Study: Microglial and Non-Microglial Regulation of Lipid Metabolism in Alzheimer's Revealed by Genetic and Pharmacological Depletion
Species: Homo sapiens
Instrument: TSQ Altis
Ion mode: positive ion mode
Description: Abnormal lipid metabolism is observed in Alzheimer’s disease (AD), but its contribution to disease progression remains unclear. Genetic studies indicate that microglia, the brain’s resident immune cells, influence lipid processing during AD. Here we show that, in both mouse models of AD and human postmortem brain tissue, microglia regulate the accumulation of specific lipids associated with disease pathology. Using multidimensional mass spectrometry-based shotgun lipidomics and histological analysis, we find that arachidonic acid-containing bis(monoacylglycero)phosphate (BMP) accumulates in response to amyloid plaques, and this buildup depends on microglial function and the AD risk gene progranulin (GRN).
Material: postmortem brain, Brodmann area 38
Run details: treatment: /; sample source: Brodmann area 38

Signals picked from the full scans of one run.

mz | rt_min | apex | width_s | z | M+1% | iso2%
690.6 | 0.95 | 4.7e5 | 253 | - | - | -
899.1 | 0.95 | 4.6e5 | 248 | - | - | -
598.0 | 0.95 | 4.4e5 | 6 | - | - | -
571.2 | 0.95 | 4.3e5 | 20 | - | - | -
604.1 | 0.95 | 3.9e5 | 17 | - | - | -
646.5 | 0.97 | 7.0e5 | 25 | - | - | -
730.8 | 0.97 | 7.0e5 | 255 | 1 | 60 | -
704.7 | 0.97 | 6.7e5 | 254 | - | - | -
686.7 | 0.97 | 5.6e5 | 254 | - | - | -
783.1 | 0.97 | 5.1e5 | 251 | - | - | -
899.7 | 0.97 | 4.9e5 | 277 | - | - | -
663.0 | 0.97 | 4.2e5 | 252 | - | - | -
757.6 | 0.99 | 8.9e5 | 281 | - | - | -
723.4 | 0.99 | 8.8e5 | 248 | - | - | -
696.3 | 0.99 | 8.4e5 | 262 | - | - | -
691.4 | 0.99 | 7.5e5 | 250 | - | - | -
699.6 | 0.99 | 7.3e5 | 247 | - | - | -
575.3 | 0.99 | 5.9e5 | 30 | - | - | -
771.7 | 0.99 | 5.8e5 | 245 | - | - | -
750.7 | 0.99 | 4.9e5 | 274 | - | - | -
720.1 | 0.99 | 4.8e5 | 287 | - | - | -
585.6 | 0.99 | 4.7e5 | 28 | - | - | -
854.6 | 0.99 | 4.2e5 | 287 | - | - | -
663.4 | 0.99 | 4.2e5 | 259 | - | - | -
985.4 | 1.00 | 6.6e5 | 247 | - | - | -
747.7 | 1.00 | 6.3e5 | 252 | - | - | -
678.1 | 1.00 | 5.8e5 | 255 | - | - | -
625.0 | 5.02 | 8.5e5 | 263 | - | - | -
653.8 | 5.02 | 6.9e5 | 261 | - | - | -
860.6 | 5.02 | 6.3e5 | 270 | 1 | 71 | -
776.9 | 5.02 | 5.2e5 | 251 | - | - | -
602.9 | 5.02 | 5.1e5 | 249 | - | - | -
658.2 | 5.02 | 5.1e5 | 259 | - | - | -
859.7 | 5.02 | 4.4e5 | 261 | - | - | -
643.1 | 5.04 | 6.4e5 | 297 | - | - | -
675.3 | 5.04 | 6.0e5 | 263 | - | - | -
618.3 | 5.04 | 5.6e5 | 256 | - | - | -
839.6 | 5.04 | 5.6e5 | 259 | - | - | -
690.0 | 5.04 | 4.7e5 | 256 | - | - | -
626.0 | 5.05 | 6.9e5 | 247 | - | - | -
633.3 | 5.05 | 6.0e5 | 285 | - | - | -
617.8 | 5.05 | 5.7e5 | 271 | - | - | -
692.4 | 5.06 | 9.1e5 | 11 | - | - | -
620.6 | 5.06 | 7.1e5 | 250 | - | - | -
809.0 | 5.06 | 7.0e5 | 14 | - | - | -
650.5 | 5.06 | 6.6e5 | 259 | - | - | -
664.4 | 5.06 | 5.3e5 | 13 | - | - | -
674.1 | 5.08 | 8.3e5 | 6 | - | - | -
635.7 | 5.08 | 8.0e5 | 263 | - | - | -
700.1 | 5.08 | 6.0e5 | 264 | - | - | -
916.5 | 5.08 | 4.3e5 | 290 | - | - | -
780.9 | 5.09 | 8.7e5 | 248 | - | - | -
632.8 | 5.09 | 5.8e5 | 263 | - | - | -
643.9 | 5.09 | 4.6e5 | 7 | - | - | -
808.3 | 5.09 | 4.1e5 | 6 | - | - | -
710.7 | 5.10 | 9.1e5 | 261 | - | - | -
622.8 | 5.10 | 7.3e5 | 8 | - | - | -
846.3 | 5.10 | 5.3e5 | 257 | - | - | -
618.5 | 5.10 | 5.3e5 | 275 | - | - | -
756.2 | 5.10 | 5.2e5 | 10 | - | - | -
627.5 | 5.10 | 5.1e5 | 262 | - | - | -
615.3 | 5.10 | 4.7e5 | 260 | - | - | -
677.7 | 5.10 | 4.7e5 | 268 | - | - | -
671.9 | 5.10 | 4.2e5 | 10 | - | - | -
874.0 | 5.10 | 4.1e5 | 272 | - | - | -
656.1 | 5.12 | 7.3e5 | 257 | - | - | -
660.3 | 5.12 | 7.1e5 | 12 | - | - | -
649.6 | 5.12 | 6.9e5 | 17 | - | - | -
701.1 | 5.12 | 5.6e5 | 14 | - | - | -
673.1 | 5.12 | 5.1e5 | 19 | - | - | -
786.0 | 5.12 | 4.9e5 | 251 | - | - | -
911.6 | 5.12 | 4.0e5 | 7 | - | - | -
779.9 | 5.13 | 8.9e5 | 18 | - | - | -
609.2 | 5.13 | 8.5e5 | 267 | 1 | 61 | -
732.9 | 5.13 | 6.8e5 | 256 | - | - | -
749.1 | 5.13 | 5.9e5 | 273 | - | - | -
890.3 | 5.13 | 4.0e5 | 16 | - | - | -
826.5 | 5.13 | 4.0e5 | 251 | - | - | -
647.2 | 5.14 | 8.9e5 | 262 | - | - | -
714.5 | 5.14 | 7.9e5 | 10 | - | - | -
630.8 | 5.14 | 7.3e5 | 15 | - | - | -
612.5 | 5.14 | 7.0e5 | 253 | - | - | -
688.7 | 5.14 | 6.8e5 | 12 | - | - | -
749.7 | 5.14 | 4.9e5 | 14 | - | - | -
890.9 | 5.14 | 4.7e5 | 267 | - | - | -
878.3 | 5.14 | 4.0e5 | 13 | - | - | -
683.4 | 5.16 | 9.8e5 | 5 | - | - | -
694.8 | 5.16 | 9.7e5 | 9 | - | - | -
684.4 | 5.16 | 8.7e5 | 272 | - | - | -
691.0 | 5.16 | 7.5e5 | 8 | - | - | -
719.2 | 5.16 | 6.1e5 | 260 | - | - | -
636.1 | 5.16 | 5.7e5 | 9 | - | - | -
830.0 | 5.16 | 4.7e5 | 11 | - | - | -
729.8 | 5.16 | 4.6e5 | 10 | - | - | -
704.8 | 5.17 | 6.4e5 | 10 | - | - | -
854.4 | 5.17 | 4.8e5 | 12 | - | - | -
807.9 | 5.17 | 4.7e5 | 5 | - | - | -
927.9 | 5.17 | 4.2e5 | 285 | - | - | -
716.1 | 5.17 | 4.2e5 | 261 | - | - | -
912.8 | 5.17 | 4.1e5 | 308 | - | - | -
